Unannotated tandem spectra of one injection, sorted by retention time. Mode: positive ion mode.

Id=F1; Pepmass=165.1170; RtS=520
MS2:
[107.059,11]
[124.053,7]
[124.087,100]
[125.072,11]
[125.089,13]
[148.085,4]
[154.984,8]
[165.116,29]

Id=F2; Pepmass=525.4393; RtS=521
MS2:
[101.066,4]
[126.099,3]
[146.908,6]
[155.012,5]
[156.144,4]
[162.904,11]
[182.920,3]
[184.888,10]
[189.086,4]
[190.902,57]
[191.034,6]
[191.901,11]
[208.910,4]
[218.922,7]
[228.237,3]
[242.841,5]
[257.752,4]
[308.152,3]
[320.083,4]
[320.866,12]
[323.342,6]
[358.151,3]
[371.163,6]
[422.386,3]
[444.352,4]
[472.420,4]
[478.263,4]
[481.355,7]
[506.314,4]
[506.453,3]
[507.424,5]
[508.340,3]
[522.592,24]
[523.401,9]
[523.601,10]
[525.443,100]

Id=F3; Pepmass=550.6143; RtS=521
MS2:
[80.948,27]
[90.976,15]
[108.090,21]
[139.117,14]
[158.967,14]
[169.137,15]
[175.130,38]
[185.116,22]
[196.107,16]
[223.884,14]
[280.888,15]
[281.295,13]
[282.238,16]
[282.272,16]
[296.258,20]
[296.980,14]
[298.345,100]
[322.804,12]
[327.201,12]
[341.161,13]
[380.155,14]
[390.905,14]
[413.874,17]
[453.270,24]
[462.293,22]
[482.334,14]
[485.331,14]
[506.236,16]
[516.460,12]
[517.407,13]
[534.492,17]
[535.433,14]
[545.026,12]
[547.404,18]
[547.489,16]
[548.386,13]

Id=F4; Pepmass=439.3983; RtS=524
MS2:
[82.942,43]
[83.084,34]
[87.045,80]
[109.098,100]
[111.080,35]
[121.100,66]
[132.099,57]
[137.129,38]
[138.129,34]
[146.041,45]
[150.127,32]
[161.145,35]
[162.126,62]
[163.147,34]
[180.930,45]
[184.894,51]
[197.075,37]
[199.139,31]
[203.175,72]
[205.200,31]
[214.091,31]
[217.164,32]
[217.187,37]
[219.156,55]
[240.180,54]
[297.045,34]
[348.787,32]
[379.178,48]
[387.826,32]
[401.301,34]
[420.433,42]
[422.289,32]
[437.201,42]
[437.255,34]
[437.294,37]
[437.394,46]

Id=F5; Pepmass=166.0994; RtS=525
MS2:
[107.059,4]
[108.062,3]
[121.972,3]
[123.067,4]
[123.099,6]
[124.087,100]
[125.072,9]
[126.084,5]
[138.065,4]
[148.078,5]
[150.066,4]
[150.099,3]
[166.097,99]

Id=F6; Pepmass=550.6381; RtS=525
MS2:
[81.073,16]
[92.000,23]
[147.014,16]
[162.902,19]
[184.888,20]
[185.894,15]
[213.160,15]
[226.956,13]
[243.939,18]
[258.916,18]
[295.055,12]
[296.258,13]
[298.345,100]
[298.796,12]
[299.356,12]
[314.355,20]
[316.289,13]
[341.185,17]
[348.767,16]
[382.746,12]
[385.729,23]
[432.988,13]
[434.930,11]
[446.697,13]
[446.732,18]
[450.512,13]
[462.704,12]
[482.760,15]
[500.028,13]
[508.980,12]
[521.107,33]
[527.425,17]
[531.197,17]
[547.390,13]
[548.380,15]
[548.611,13]

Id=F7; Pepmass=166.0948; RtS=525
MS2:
[84.047,7]
[116.970,3]
[124.086,51]
[125.070,10]
[125.093,10]
[148.081,3]
[166.098,100]

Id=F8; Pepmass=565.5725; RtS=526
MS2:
[115.056,6]
[158.956,9]
[165.089,6]
[184.882,11]
[186.123,6]
[193.084,7]
[227.875,7]
[233.180,7]
[253.245,7]
[265.247,6]
[281.297,7]
[282.278,90]
[283.282,16]
[284.287,6]
[297.941,6]
[299.311,21]
[310.189,6]
[310.309,71]
[311.312,18]
[312.303,7]
[327.301,7]
[327.339,14]
[328.340,8]
[336.795,6]
[350.801,6]
[387.803,6]
[400.753,9]
[459.303,8]
[460.815,7]
[526.309,6]
[548.549,7]
[562.325,8]
[562.364,7]
[563.380,21]
[563.415,15]
[565.570,100]

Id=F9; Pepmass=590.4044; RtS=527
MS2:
[153.170,5]
[175.147,6]
[184.885,5]
[186.126,18]
[190.900,7]
[211.037,5]
[215.147,6]
[226.952,14]
[233.178,5]
[236.236,7]
[244.166,7]
[247.828,6]
[252.875,8]
[265.249,5]
[273.183,6]
[291.221,5]
[301.153,7]
[309.290,7]
[310.318,8]
[313.198,7]
[343.161,12]
[352.800,5]
[384.733,7]
[445.333,5]
[488.857,6]
[583.418,6]
[587.476,9]
[587.549,97]
[587.614,6]
[588.552,72]
[590.398,100]

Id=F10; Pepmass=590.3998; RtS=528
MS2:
[81.029,5]
[117.088,3]
[123.118,2]
[175.133,6]
[184.895,5]
[187.891,3]
[195.051,3]
[227.816,2]
[233.174,3]
[258.890,3]
[263.228,2]
[309.286,9]
[310.303,4]
[311.275,2]
[343.164,3]
[383.241,2]
[429.274,3]
[487.320,2]
[526.349,2]
[576.566,2]
[583.073,3]
[587.548,72]
[588.264,4]
[588.548,37]
[590.400,100]

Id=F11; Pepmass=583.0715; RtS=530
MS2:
[81.029,54]
[87.045,22]
[107.967,48]
[115.073,37]
[117.091,100]
[157.109,54]
[184.889,42]
[186.125,64]
[215.142,55]
[248.161,28]
[249.862,22]
[262.201,24]
[267.289,22]
[280.267,23]
[284.286,30]
[285.298,36]
[299.131,21]
[302.314,38]
[309.338,28]
[372.854,22]
[376.895,22]
[389.250,44]
[418.804,29]
[494.324,24]
[517.324,26]
[537.521,24]
[539.347,24]
[546.886,24]
[548.536,58]
[549.526,37]
[566.549,82]
[567.537,25]
[579.663,23]
[580.692,30]
[581.301,22]
[581.401,26]

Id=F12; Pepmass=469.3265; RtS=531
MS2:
[104.993,45]
[147.016,6]
[184.887,4]
[187.146,5]
[188.001,4]
[217.045,5]
[239.941,6]
[256.075,5]
[284.817,15]
[285.813,8]
[296.337,7]
[300.870,4]
[302.827,4]
[326.873,4]
[339.144,4]
[345.173,6]
[370.205,4]
[383.086,7]
[392.198,4]
[409.395,5]
[420.951,6]
[422.734,4]
[446.978,4]
[465.200,4]
[466.426,16]
[467.448,12]
[467.530,4]
[469.329,100]

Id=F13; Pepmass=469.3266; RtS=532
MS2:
[90.977,5]
[104.993,18]
[155.015,3]
[160.080,3]
[162.126,3]
[162.819,3]
[162.900,5]
[180.919,2]
[184.887,11]
[210.071,2]
[216.867,3]
[226.947,2]
[242.851,3]
[252.866,3]
[284.813,8]
[285.820,3]
[286.823,3]
[336.919,3]
[352.799,4]
[353.797,3]
[379.141,3]
[400.804,3]
[400.982,2]
[409.296,6]
[424.726,3]
[437.323,4]
[451.424,3]
[461.761,2]
[466.397,4]
[466.435,10]
[466.468,5]
[466.519,3]
[467.229,2]
[467.311,11]
[467.435,4]
[469.329,100]

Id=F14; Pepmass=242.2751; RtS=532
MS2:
[83.079,35]
[85.103,100]
[104.007,25]
[107.960,32]
[121.093,26]
[162.076,43]
[184.889,59]
[202.134,61]
[228.888,29]

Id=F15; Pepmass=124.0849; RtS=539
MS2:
[82.050,1]
[83.060,2]
[84.045,1]
[121.019,1]
[124.087,100]

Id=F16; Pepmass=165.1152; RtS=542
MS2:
[83.060,8]
[107.057,7]
[119.975,6]
[124.087,100]
[125.075,16]
[148.083,17]
[149.071,6]
[162.107,7]

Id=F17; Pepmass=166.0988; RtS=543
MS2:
[84.025,3]
[85.038,4]
[124.086,62]
[125.080,8]
[135.820,3]
[148.082,6]
[149.067,3]
[166.097,100]

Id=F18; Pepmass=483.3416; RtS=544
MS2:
[80.949,6]
[107.969,8]
[119.006,12]
[134.999,6]
[147.002,5]
[148.941,17]
[158.149,10]
[161.135,8]
[181.083,5]
[219.029,6]
[237.116,6]
[245.063,8]
[254.177,8]
[284.809,7]
[286.229,8]
[288.986,6]
[296.332,8]
[302.819,8]
[313.235,8]
[323.218,5]
[343.236,5]
[381.320,8]
[409.294,6]
[410.336,10]
[415.199,7]
[439.390,5]
[440.396,7]
[441.415,5]
[449.378,6]
[466.337,6]
[479.222,5]
[480.260,15]
[480.553,9]
[481.273,6]
[481.359,14]
[483.339,100]

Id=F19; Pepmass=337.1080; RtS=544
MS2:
[119.080,4]
[123.043,3]
[132.080,3]
[135.004,5]
[163.069,3]
[169.033,8]
[220.825,2]
[278.097,3]
[295.157,3]
[311.899,3]
[318.363,5]
[319.239,2]
[324.335,2]
[334.325,3]
[335.238,4]
[335.303,2]
[335.339,4]
[337.104,100]

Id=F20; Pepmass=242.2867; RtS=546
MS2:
[85.100,11]
[125.091,4]
[134.071,5]
[175.040,5]
[200.041,4]
[210.884,5]
[226.178,7]
[242.284,100]

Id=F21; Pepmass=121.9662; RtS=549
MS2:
[95.062,11]
[107.059,15]
[114.979,9]
[120.097,16]
[121.965,100]

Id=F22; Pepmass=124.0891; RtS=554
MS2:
[83.060,1]
[107.055,1]
[124.087,100]

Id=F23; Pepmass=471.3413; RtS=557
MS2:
[80.947,5]
[90.973,5]
[104.991,9]
[107.965,4]
[121.061,4]
[134.998,7]
[138.907,4]
[145.938,6]
[148.007,5]
[158.968,7]
[174.967,3]
[190.018,5]
[200.948,4]
[211.096,5]
[222.142,5]
[268.997,5]
[284.811,6]
[336.184,5]
[336.985,3]
[345.241,4]
[354.066,6]
[380.975,10]
[385.154,5]
[397.264,7]
[409.967,3]
[419.338,4]
[429.303,5]
[451.287,3]
[451.362,4]
[468.399,5]
[468.544,4]
[469.185,4]
[469.312,16]
[469.394,11]
[471.338,100]

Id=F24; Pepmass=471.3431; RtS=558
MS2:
[80.949,1]
[90.977,1]
[104.992,14]
[107.086,1]
[119.007,1]
[147.013,1]
[148.010,1]
[168.036,1]
[171.009,1]
[187.003,1]
[190.018,1]
[200.953,1]
[215.999,1]
[229.040,1]
[233.046,1]
[249.036,1]
[252.865,1]
[284.788,2]
[285.804,1]
[296.887,1]
[302.810,1]
[307.128,1]
[330.275,1]
[337.897,2]
[363.160,1]
[373.261,1]
[384.753,2]
[401.975,1]
[407.255,2]
[411.313,2]
[425.930,1]
[430.997,2]
[433.322,1]
[469.341,2]
[469.382,1]
[471.341,100]

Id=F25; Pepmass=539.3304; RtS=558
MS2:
[82.944,5]
[87.978,5]
[90.978,6]
[95.086,5]
[104.994,6]
[115.053,6]
[121.103,10]
[166.097,10]
[184.890,6]
[195.119,8]
[224.240,6]
[226.945,6]
[227.840,7]
[236.196,9]
[236.241,16]
[254.208,6]
[255.260,6]
[264.274,10]
[268.173,8]
[276.058,5]
[282.275,12]
[283.283,8]
[298.247,5]
[299.312,10]
[311.317,5]
[336.924,6]
[401.106,5]
[471.342,100]
[472.345,25]
[500.485,7]
[518.490,14]
[519.467,9]
[524.451,6]
[537.261,5]
[537.534,10]
[539.325,15]

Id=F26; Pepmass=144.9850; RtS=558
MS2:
[85.040,4]
[121.966,100]
[123.958,4]
[131.962,11]
[144.981,31]

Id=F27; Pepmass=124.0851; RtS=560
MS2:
[83.060,1]
[107.059,1]
[115.967,1]
[124.087,100]

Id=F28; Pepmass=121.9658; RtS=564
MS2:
[82.066,7]
[121.966,100]

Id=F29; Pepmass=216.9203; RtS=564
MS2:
[80.947,78]
[90.976,100]
[95.055,17]
[134.051,34]
[134.070,19]
[146.070,18]
[175.110,18]
[176.103,18]

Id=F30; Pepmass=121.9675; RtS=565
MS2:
[80.939,12]
[103.955,14]
[121.965,100]

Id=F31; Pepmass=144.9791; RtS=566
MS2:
[121.966,100]
[123.960,4]
[131.961,11]
[144.983,32]

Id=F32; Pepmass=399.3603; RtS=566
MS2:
[89.060,37]
[97.068,58]
[147.009,36]
[162.907,34]
[163.111,22]
[184.897,21]
[190.897,31]
[194.085,26]
[233.024,28]
[252.877,30]
[263.098,30]
[267.116,100]
[269.140,31]
[270.779,41]
[284.785,26]
[285.963,22]
[290.958,22]
[291.088,26]
[311.128,24]
[329.178,33]
[333.199,24]
[334.197,28]
[352.153,31]
[354.228,34]
[354.854,26]
[355.178,31]
[358.161,22]
[377.010,31]
[397.229,24]
[397.254,25]
[397.299,67]
[397.334,25]
[397.454,21]
[397.726,20]

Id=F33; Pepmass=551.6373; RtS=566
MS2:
[85.083,3]
[97.107,4]
[113.059,3]
[123.042,2]
[179.178,2]
[182.085,2]
[208.202,3]
[226.955,2]
[235.963,3]
[244.950,3]
[250.877,2]
[252.878,2]
[253.105,3]
[255.276,3]
[298.348,30]
[299.344,4]
[326.196,2]
[326.279,2]
[329.216,3]
[389.301,3]
[402.287,3]
[415.270,3]
[420.878,2]
[489.397,3]
[498.727,2]
[505.122,2]
[508.978,2]
[513.007,3]
[527.309,3]
[548.400,4]
[548.477,2]
[549.315,2]
[549.352,3]
[549.494,5]
[549.559,3]
[551.632,100]

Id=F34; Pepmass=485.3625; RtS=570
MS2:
[80.946,6]
[90.978,11]
[119.007,49]
[148.933,9]
[179.104,6]
[184.887,8]
[190.903,6]
[203.103,8]
[213.015,8]
[233.009,6]
[236.967,10]
[237.113,8]
[263.918,7]
[271.042,7]
[271.070,9]
[279.119,7]
[287.880,8]
[301.059,8]
[302.836,13]
[308.157,9]
[315.129,7]
[317.832,6]
[319.225,8]
[343.163,9]
[350.997,9]
[352.809,6]
[390.253,7]
[411.313,12]
[425.214,7]
[437.257,7]
[443.017,8]
[444.948,6]
[445.278,9]
[483.264,12]
[483.389,19]
[485.358,100]

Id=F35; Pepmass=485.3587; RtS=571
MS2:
[80.946,3]
[90.976,3]
[99.118,3]
[119.005,19]
[159.967,3]
[165.089,3]
[169.038,3]
[170.030,3]
[184.873,4]
[197.071,5]
[201.055,5]
[216.909,3]
[226.952,3]
[228.231,4]
[233.074,3]
[283.256,3]
[283.281,3]
[295.145,3]
[314.979,3]
[316.836,3]
[318.849,4]
[320.857,3]
[331.814,3]
[337.000,3]
[350.312,5]
[352.807,10]
[367.006,3]
[411.304,7]
[412.318,3]
[421.209,3]
[430.380,5]
[442.964,3]
[457.246,3]
[480.727,3]
[483.320,4]
[485.357,100]

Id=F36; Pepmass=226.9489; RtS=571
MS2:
[90.975,100]
[116.976,5]
[117.962,8]
[117.979,13]
[119.959,4]
[158.963,37]
[168.984,4]
[184.939,5]

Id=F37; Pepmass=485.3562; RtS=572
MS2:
[80.947,11]
[90.974,11]
[101.067,7]
[108.958,6]
[119.007,11]
[132.987,6]
[133.022,7]
[158.961,6]
[162.111,6]
[169.032,13]
[175.088,7]
[183.091,4]
[221.147,10]
[235.961,4]
[242.023,6]
[248.857,6]
[255.051,4]
[264.966,6]
[284.814,4]
[295.155,4]
[304.947,5]
[316.837,15]
[317.987,4]
[355.203,4]
[376.909,7]
[412.348,11]
[413.372,4]
[433.321,4]
[440.224,5]
[441.290,6]
[482.395,7]
[482.482,5]
[483.210,5]
[483.245,5]
[483.327,6]
[485.358,100]

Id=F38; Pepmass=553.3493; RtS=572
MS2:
[184.886,2]
[216.924,2]
[298.345,7]
[299.363,2]
[300.353,2]
[485.359,9]
[486.352,6]
[550.630,100]
[551.388,2]
[551.455,3]
[551.631,37]
[553.348,10]

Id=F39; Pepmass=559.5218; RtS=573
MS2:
[87.045,10]
[90.975,6]
[101.073,12]
[119.022,7]
[158.968,12]
[161.041,8]
[184.885,7]
[188.011,7]
[190.903,7]
[205.109,7]
[211.133,10]
[218.922,11]
[219.058,7]
[222.865,7]
[226.954,7]
[262.253,10]
[263.957,7]
[267.070,6]
[269.064,7]
[284.288,8]
[306.380,7]
[322.138,7]
[326.014,11]
[346.987,8]
[352.909,9]
[389.228,9]
[390.960,13]
[419.274,8]
[420.780,14]
[431.863,8]
[446.905,9]
[447.105,9]
[546.539,15]
[555.888,16]
[556.463,10]
[559.516,100]

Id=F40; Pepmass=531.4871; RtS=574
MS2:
[80.947,6]
[87.048,4]
[90.976,13]
[163.106,4]
[168.103,4]
[189.021,4]
[224.980,3]
[226.953,38]
[227.953,3]
[235.969,6]
[239.023,4]
[252.270,5]
[255.057,4]
[260.955,3]
[263.979,4]
[276.239,5]
[294.935,6]
[299.104,3]
[316.971,4]
[317.869,3]
[321.202,9]
[362.898,5]
[363.000,9]
[373.192,4]
[378.944,4]
[396.945,4]
[397.185,4]
[416.875,4]
[420.813,6]
[462.991,5]
[468.418,4]
[491.416,4]
[523.393,4]
[528.392,5]
[529.387,6]
[531.486,100]

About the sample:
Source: Homo sapiens
MS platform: impact
Clinical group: healthy
Extract: ethanol-water (9:1)
Method: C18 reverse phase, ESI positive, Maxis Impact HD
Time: day 18
Material: feces
Study: Malawi Legume Study
